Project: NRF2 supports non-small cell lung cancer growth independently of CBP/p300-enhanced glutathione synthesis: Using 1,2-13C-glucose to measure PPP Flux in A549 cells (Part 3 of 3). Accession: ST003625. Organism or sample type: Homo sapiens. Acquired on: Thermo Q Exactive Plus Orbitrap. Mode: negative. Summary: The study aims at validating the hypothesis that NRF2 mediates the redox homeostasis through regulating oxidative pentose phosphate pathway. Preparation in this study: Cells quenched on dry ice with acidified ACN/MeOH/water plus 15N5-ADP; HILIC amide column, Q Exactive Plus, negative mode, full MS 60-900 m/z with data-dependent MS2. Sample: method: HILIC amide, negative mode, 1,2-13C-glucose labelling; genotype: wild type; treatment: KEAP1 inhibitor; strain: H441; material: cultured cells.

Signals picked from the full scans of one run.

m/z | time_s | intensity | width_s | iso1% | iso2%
143.070 | 289 | 3.3e5 | 17 | - | -
61.017 | 289 | 4.5e6 | 1 | - | -
130.086 | 289 | 1.4e6 | 9 | - | -
117.009 | 289 | 1.0e6 | 6 | - | -
133.063 | 289 | 9.5e5 | 4 | 9 | 13
147.029 | 289 | 6.7e5 | 5 | - | -
415.077 | 289 | 6.6e5 | 2 | - | -
226.986 | 289 | 4.3e5 | 2 | - | -
121.040 | 289 | 4.1e5 | 3 | - | -
146.045 | 289 | 4.0e5 | 8 | - | -
114.932 | 290 | 1.8e6 | 2 | - | -
133.019 | 290 | 9.1e5 | 5 | - | -
191.019 | 290 | 3.0e6 | 5 | 14 | -
134.046 | 290 | 2.7e6 | 2 | - | -
566.124 | 290 | 2.4e6 | 3 | 27 | -
537.044 | 290 | 8.0e5 | 2 | 40 | 23
388.066 | 290 | 7.9e5 | 2 | 14 | -
613.140 | 290 | 6.8e5 | 2 | 43 | -
116.071 | 290 | 6.4e5 | 65 | - | -
282.558 | 290 | 2.1e6 | 3 | 31 | -
114.055 | 290 | 1.7e6 | 9 | 8 | -
337.035 | 290 | 1.3e6 | 3 | 18 | 8
535.038 | 290 | 1.1e6 | 2 | 18 | -
254.993 | 290 | 1.1e6 | 2 | - | -
322.045 | 290 | 8.8e5 | 3 | 29 | -
233.078 | 290 | 6.7e5 | 4 | - | -
116.927 | 290 | 5.9e5 | 16 | - | -
615.147 | 290 | 3.4e5 | 2 | - | -
217.083 | 290 | 3.3e5 | 2 | - | -
193.026 | 290 | 1.2e6 | 5 | 14 | 15
141.010 | 290 | 3.2e5 | 3 | - | -
127.000 | 291 | 4.6e6 | 6 | - | -
91.030 | 291 | 1.4e6 | 4 | - | -
196.074 | 291 | 7.6e5 | 3 | - | -
199.000 | 291 | 5.7e5 | 5 | - | -
568.129 | 291 | 4.3e5 | 3 | - | -
178.884 | 291 | 3.9e5 | 4 | - | -
252.952 | 291 | 3.5e5 | 2 | - | -
197.895 | 291 | 3.4e5 | 3 | - | -
225.099 | 291 | 3.4e5 | 2 | - | -
256.997 | 291 | 3.2e5 | 3 | - | -
303.084 | 291 | 1.5e6 | 2 | - | -
117.018 | 291 | 1.2e6 | 4 | - | -
307.115 | 291 | 7.1e5 | 3 | 20 | -
254.900 | 291 | 6.7e5 | 2 | - | -
310.958 | 291 | 4.0e5 | 2 | - | -
225.008 | 291 | 2.5e6 | 2 | 6 | 6
325.035 | 291 | 1.8e6 | 2 | 13 | -
312.965 | 291 | 6.4e5 | 2 | - | -
256.907 | 291 | 6.1e5 | 2 | - | -
158.911 | 291 | 5.8e5 | 17 | - | -
265.043 | 291 | 5.6e5 | 2 | - | -
160.911 | 291 | 5.2e5 | 17 | - | -
314.971 | 291 | 3.6e5 | 2 | - | -
141.022 | 291 | 3.6e5 | 5 | - | -
334.042 | 291 | 3.3e5 | 2 | - | -
138.970 | 291 | 3.2e5 | 4 | - | -
96.959 | 292 | 4.2e6 | 3 | - | -
240.999 | 292 | 6.3e5 | 2 | - | -
253.998 | 292 | 3.7e5 | 2 | - | -
251.020 | 292 | 3.3e5 | 2 | - | -
359.007 | 292 | 3.1e5 | 1 | - | -
61.017 | 292 | 4.9e6 | 3 | - | -
324.965 | 292 | 1.3e6 | 2 | - | -
133.008 | 292 | 7.2e5 | 5 | - | -
547.122 | 292 | 6.1e5 | 2 | 39 | -
342.975 | 292 | 5.4e5 | 2 | - | -
487.101 | 292 | 4.0e5 | 2 | 46 | -
60.992 | 292 | 1.9e6 | 2 | - | -
238.987 | 292 | 9.3e5 | 3 | - | -
354.975 | 292 | 7.7e5 | 1 | - | -
322.958 | 292 | 6.9e5 | 2 | - | -
352.969 | 292 | 6.2e5 | 1 | - | -
338.971 | 292 | 6.0e5 | 1 | - | -
326.971 | 292 | 5.3e5 | 2 | - | -
356.982 | 292 | 4.4e5 | 1 | - | -
503.048 | 292 | 3.7e5 | 1 | - | -
291.971 | 292 | 3.3e5 | 2 | - | -
336.964 | 293 | 1.5e6 | 1 | - | -
334.958 | 293 | 1.1e6 | 1 | - | -
207.937 | 293 | 9.6e5 | 2 | - | -
268.907 | 293 | 6.2e5 | 2 | - | -
148.964 | 293 | 5.2e5 | 3 | - | -
150.970 | 293 | 3.9e5 | 3 | - | -
252.942 | 293 | 3.7e6 | 2 | 6 | 5
284.960 | 293 | 3.7e6 | 2 | - | -
254.949 | 293 | 3.1e6 | 2 | - | -
225.004 | 293 | 2.1e6 | 3 | 13 | -
431.027 | 293 | 9.2e5 | 2 | - | -
178.921 | 293 | 4.6e5 | 2 | - | -
79.956 | 293 | 4.4e5 | 1 | - | -
125.899 | 293 | 3.3e5 | 3 | - | -
212.971 | 293 | 1.6e6 | 3 | - | -
589.037 | 293 | 6.0e5 | 3 | - | -
97.958 | 293 | 2.5e6 | 1 | - | -
289.068 | 293 | 2.4e6 | 2 | 14 | -
566.052 | 293 | 1.3e6 | 3 | - | -
216.918 | 293 | 1.2e6 | 3 | - | -
133.016 | 293 | 1.2e6 | 1 | - | -
91.030 | 293 | 1.2e6 | 2 | - | -
158.938 | 293 | 3.1e5 | 6 | - | -
570.065 | 294 | 3.6e6 | 3 | - | -
571.068 | 294 | 2.8e6 | 3 | 36 | 20
387.035 | 294 | 2.6e6 | 3 | 14 | 6
261.020 | 294 | 2.3e6 | 2 | 10 | 15
195.926 | 294 | 1.7e6 | 2 | - | -
271.057 | 294 | 1.2e6 | 3 | 10 | -
79.956 | 294 | 8.4e5 | 1 | - | -
174.937 | 294 | 8.0e5 | 3 | - | -
63.007 | 294 | 5.0e5 | 3 | - | -
590.040 | 294 | 3.9e5 | 3 | - | -
259.013 | 294 | 3.2e5 | 2 | - | -
216.909 | 294 | 3.2e6 | 2 | - | -
176.916 | 294 | 2.6e6 | 2 | - | -
565.048 | 294 | 1.3e6 | 3 | - | -
178.962 | 294 | 9.2e5 | 3 | - | -
428.029 | 294 | 5.2e5 | 7 | - | -
336.859 | 294 | 4.4e5 | 1 | - | -
271.046 | 294 | 4.2e5 | 2 | - | -
591.044 | 294 | 3.9e5 | 3 | 58 | -
402.995 | 294 | 3.8e5 | 2 | - | -
218.905 | 294 | 3.5e5 | 2 | - | -
63.118 | 294 | 3.4e5 | 2 | - | -
445.053 | 294 | 1.9e6 | 2 | 35 | 14
200.945 | 294 | 3.2e5 | 3 | - | -
79.956 | 294 | 6.5e5 | 1 | - | -
214.983 | 294 | 5.2e5 | 3 | - | -
429.032 | 294 | 3.4e5 | 6 | - | -
114.055 | 295 | 1.8e6 | 8 | - | -
427.026 | 295 | 7.6e5 | 7 | - | -
196.885 | 295 | 5.0e5 | 3 | - | -
266.957 | 295 | 4.6e5 | 4 | - | -
358.997 | 295 | 2.0e6 | 2 | - | -
210.991 | 295 | 2.0e6 | 2 | - | -
426.023 | 295 | 1.3e6 | 6 | - | -
356.990 | 295 | 1.2e6 | 2 | - | -
115.039 | 295 | 5.0e5 | 167 | - | -
259.022 | 295 | 2.1e6 | 4 | 13 | -
136.023 | 295 | 1.0e6 | 3 | - | -
280.104 | 295 | 4.6e5 | 3 | - | -
268.013 | 295 | 4.4e5 | 2 | - | -
60.992 | 296 | 2.9e6 | 4 | - | -
134.046 | 296 | 2.4e6 | 9 | - | -
196.894 | 296 | 1.1e6 | 3 | - | -
203.067 | 296 | 7.0e5 | 2 | - | -
279.036 | 296 | 5.3e5 | 3 | - | -
244.976 | 296 | 3.2e5 | 2 | - | -
261.029 | 296 | 4.0e6 | 5 | 9 | 9
130.086 | 296 | 1.4e6 | 18 | - | -
218.030 | 296 | 1.1e6 | 2 | - | -
297.004 | 296 | 5.7e5 | 2 | - | -
231.014 | 296 | 4.1e5 | 3 | - | -
266.020 | 296 | 3.6e5 | 3 | - | -
163.024 | 296 | 3.4e5 | 4 | - | -
127.000 | 296 | 3.7e6 | 3 | - | -
209.009 | 296 | 1.8e6 | 2 | 12 | -
291.040 | 296 | 9.1e5 | 2 | - | -
117.009 | 296 | 5.7e5 | 1 | - | -
160.024 | 296 | 4.2e5 | 2 | - | -
204.014 | 296 | 3.8e5 | 2 | - | -
233.030 | 296 | 3.6e5 | 5 | - | -
250.046 | 296 | 3.4e5 | 3 | - | -
236.023 | 297 | 1.1e6 | 2 | - | -
186.964 | 297 | 9.8e5 | 13 | - | -
237.007 | 297 | 8.8e5 | 2 | 8 | -
165.019 | 297 | 8.2e5 | 3 | 13 | -
133.063 | 297 | 6.1e5 | 3 | - | -
292.043 | 297 | 3.3e5 | 2 | - | -
60.992 | 297 | 3.2e6 | 11 | - | -
114.935 | 297 | 8.8e5 | 8 | - | -
133.008 | 297 | 6.3e5 | 5 | - | -
116.933 | 297 | 4.7e5 | 11 | - | -
174.040 | 297 | 4.4e5 | 3 | - | -
253.998 | 297 | 3.2e5 | 2 | - | -
376.044 | 297 | 3.1e5 | 2 | - | -
337.083 | 297 | 1.9e6 | 2 | 14 | 8
209.030 | 297 | 7.1e5 | 4 | - | -
133.009 | 297 | 6.9e5 | 1 | - | -
155.009 | 297 | 5.9e5 | 2 | - | -
236.030 | 297 | 5.9e5 | 3 | - | -
252.004 | 297 | 5.6e5 | 3 | - | -
198.999 | 297 | 4.0e5 | 2 | - | -
118.997 | 297 | 1.4e6 | 2 | - | -
132.964 | 297 | 6.4e5 | 3 | - | -
75.008 | 297 | 4.1e5 | 5 | - | -
147.029 | 298 | 2.2e6 | 3 | - | -
129.018 | 298 | 5.7e5 | 3 | - | -
225.008 | 298 | 4.5e5 | 2 | - | -
94.979 | 298 | 5.0e5 | 10 | - | -
127.000 | 298 | 3.7e6 | 1 | - | -
123.901 | 298 | 9.4e5 | 14 | - | -
334.126 | 298 | 8.2e5 | 3 | 14 | -
146.045 | 298 | 2.0e6 | 2 | 6 | -
114.055 | 298 | 1.6e6 | 12 | - | -
114.935 | 298 | 9.1e5 | 5 | - | -
175.024 | 298 | 6.7e5 | 4 | - | -
189.051 | 299 | 3.6e6 | 2 | 8 | 6
155.001 | 299 | 2.4e6 | 13 | - | -
305.045 | 299 | 1.5e6 | 9 | 15 | 8
190.035 | 299 | 5.3e5 | 2 | - | -
